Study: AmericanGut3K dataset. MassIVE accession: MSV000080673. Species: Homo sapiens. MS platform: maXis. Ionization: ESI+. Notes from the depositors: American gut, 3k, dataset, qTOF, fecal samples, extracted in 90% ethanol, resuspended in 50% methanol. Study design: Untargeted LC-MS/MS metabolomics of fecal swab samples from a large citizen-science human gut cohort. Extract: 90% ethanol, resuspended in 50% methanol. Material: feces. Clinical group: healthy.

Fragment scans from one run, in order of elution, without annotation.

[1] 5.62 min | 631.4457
89.0592 4
133.0856 6
199.1693 100
200.1723 11
613.4161 9
614.4219 4
631.4456 15

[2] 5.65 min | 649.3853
155.0146 6
163.0535 4
227.1864 4
287.1990 6
288.1999 5
427.2703 4
543.1697 3
550.8711 3
560.2199 3
591.3713 10
592.3687 5
594.2076 4
640.3716 3
642.3751 4
646.4391 5
647.1007 3
647.3251 4
649.3758 100

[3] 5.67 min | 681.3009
107.0899 2
112.0752 2
178.1130 2
237.7993 3
240.1613 3
295.2198 2
502.2522 2
548.3434 4
621.2896 5
627.4665 2
672.9297 3
677.3807 3
678.3422 4
679.2856 4
679.4254 100
681.3074 16

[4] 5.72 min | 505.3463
133.0843 3
147.1167 4
153.0881 3
203.1806 3
229.1966 4
263.1972 3
371.1689 3
405.2153 4
415.1858 4
434.1989 3
435.1495 4
456.2059 4
458.1631 5
459.1602 3
461.1958 4
487.3240 5
503.3115 8
505.3435 100

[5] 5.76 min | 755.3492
144.0782 8
211.1480 13
235.2054 8
241.1927 8
261.0277 9
281.2653 9
389.1653 8
449.2665 8
635.2887 12
635.4029 12
657.3807 8
693.3377 18
695.3171 26
714.3238 9
752.3962 10
753.3629 63
753.4288 13
755.3518 100

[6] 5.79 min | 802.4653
87.0437 8
147.0669 10
147.9930 7
164.0176 8
177.1130 9
313.2744 10
314.2831 11
353.2719 12
413.1891 9
415.2313 10
433.2375 56
434.2295 9
449.2057 9
476.2737 100
477.2719 33
478.2819 11
680.7382 8
757.3534 7

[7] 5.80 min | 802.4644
89.0592 7
169.1023 6
233.0012 8
257.1453 9
313.2704 19
314.2739 7
321.1663 6
386.1985 8
415.2073 10
433.2324 66
434.2379 7
442.2567 7
455.3007 7
476.2248 7
476.2769 100
476.3726 6
477.2810 7
635.0328 7

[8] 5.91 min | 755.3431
143.0832 6
165.0958 6
177.1100 9
253.1943 27
297.2376 8
338.2694 6
385.1768 6
437.1971 7
515.2631 7
576.2917 9
634.3423 7
636.3149 7
693.3749 6
695.3095 19
696.3269 19
753.3651 18
753.5015 29
755.3485 100

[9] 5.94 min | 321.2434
99.0424 11
109.0614 9
113.0719 9
123.0787 11
135.0805 9
149.0931 9
151.0939 12
163.1160 7
167.0833 9
179.1457 18
179.1662 8
180.1482 8
232.1317 11
243.1764 10
265.1776 16
303.2339 11
310.7292 10
321.2442 100

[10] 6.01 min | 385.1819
130.0892 8
144.8705 12
147.1163 15
150.0530 9
157.1268 10
181.1003 8
203.1818 10
215.1785 7
258.1906 10
275.0724 9
322.3085 8
325.2288 8
326.8260 8
341.1872 7
341.2096 9
342.2174 7
383.2372 7
385.1792 100

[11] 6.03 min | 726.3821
89.0630 8
95.0892 8
97.1019 9
99.0793 8
172.1216 7
229.1555 10
297.2312 11
385.1790 100
386.1746 14
425.1635 10
634.4095 12
667.3268 22
710.2960 9
715.9530 12
722.4656 10
723.3879 9
723.4392 15
724.3729 12

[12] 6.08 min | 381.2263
83.0881 8
100.0374 7
115.9605 12
133.0259 7
133.0872 11
225.0103 8
252.2724 7
264.2719 9
277.0028 8
277.1059 8
282.2766 12
321.2013 28
323.2168 14
337.2074 8
343.1816 9
359.2241 9
365.2966 10
381.2281 100

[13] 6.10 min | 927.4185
119.0878 9
120.0821 11
155.0670 16
253.1163 9
365.2545 9
407.1891 8
507.2811 8
627.3230 11
664.3719 9
761.8508 9
867.3911 13
868.4095 20
919.8101 8
923.0063 8
923.5653 9
925.4429 19
925.5487 26
927.4254 100

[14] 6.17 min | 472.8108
89.0589 6
95.0850 2
133.0843 9
155.0942 2
166.0865 4
177.1126 8
183.1759 4
199.1261 2
221.1430 2
227.1998 100
228.2047 12
232.1272 3
333.1940 3
373.1541 3
464.3009 3
471.2996 2

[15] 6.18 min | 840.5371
133.0851 2
227.2007 6
228.2046 4
639.3531 2
836.5797 3
837.5029 8
837.5820 2
838.0042 4
838.5030 3
840.5372 100

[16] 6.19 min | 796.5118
89.0585 2
133.0868 2
227.1989 3
228.2040 3
595.3315 2
596.3381 2
792.5613 3
793.4771 8
793.5537 2
793.9775 5
794.4772 4
794.9828 1
796.5116 100

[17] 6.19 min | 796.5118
227.2003 3
228.2043 3
595.3315 2
596.3346 1
792.5590 3
793.4759 7
793.5559 2
793.9781 6
794.4757 2
796.5122 100

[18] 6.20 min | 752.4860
89.0597 2
133.0851 2
227.2017 2
228.2041 3
551.3050 4
552.3074 1
749.4482 7
749.9512 5
750.4568 3
750.9494 2
752.4853 100

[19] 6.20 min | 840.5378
227.2021 5
228.2046 3
229.2083 1
639.3605 2
836.5825 3
837.5027 2
838.0076 2
838.5007 2
840.5383 100

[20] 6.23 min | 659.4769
89.0592 6
133.0856 6
177.1120 2
227.2008 100
228.2041 14
641.4478 9
642.4503 4
659.4778 16

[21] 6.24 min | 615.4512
89.0593 4
133.0857 5
177.1125 3
227.2006 100
228.2041 16
229.2089 2
597.4210 17
598.4254 6
615.4514 20

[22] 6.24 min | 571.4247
89.0594 4
133.0854 4
177.1119 2
227.2009 100
228.2043 15
553.3958 14
554.3984 5
571.4250 8

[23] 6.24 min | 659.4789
89.0594 6
133.0851 6
227.2008 100
228.2042 15
463.2518 2
641.4493 9
642.4502 4
659.4786 16

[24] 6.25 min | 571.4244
89.0591 3
133.0859 4
177.1124 2
227.2006 100
228.2043 16
553.3950 20
554.3978 7
571.4251 12

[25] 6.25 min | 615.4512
89.0594 4
133.0860 5
177.1119 2
227.2008 100
228.2042 14
597.4222 11
598.4247 4
615.4507 12

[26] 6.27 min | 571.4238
89.0596 4
133.0858 4
227.2006 100
228.2039 16
553.3958 15
554.3990 4
571.4254 9

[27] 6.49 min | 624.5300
245.9366 3
247.9316 2
287.9481 2
289.9434 2
290.9283 2
323.2551 16
324.2594 3
331.9534 3
393.9683 3
455.9884 2
475.9923 2
477.9898 3
540.0061 7
558.0153 3
622.0287 100

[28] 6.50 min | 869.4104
107.0671 9
131.0838 14
145.1007 10
147.1137 10
155.0883 19
171.1155 18
181.0557 9
227.1473 13
326.2773 15
393.3257 10
429.2477 10
509.2498 11
567.2872 10
809.3934 26
866.4005 12
867.4261 43
867.4748 19
869.4108 100

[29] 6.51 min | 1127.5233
109.1032 8
129.1297 8
145.1008 13
147.1179 14
155.0853 8
223.1481 20
311.1362 8
345.2373 8
452.3218 12
639.4960 9
827.3867 10
887.4418 15
945.4326 10
1065.5150 11
1105.6600 8
1123.7245 9
1125.5294 22
1127.5308 100

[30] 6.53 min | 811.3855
101.0597 13
131.0623 13
133.0942 15
145.0994 13
149.1373 12
175.1413 12
429.3145 14
451.2909 21
511.2990 16
571.3252 25
572.3236 18
631.3618 14
691.3750 38
751.3884 40
752.3904 25
809.4337 100
809.5248 58
809.7527 15
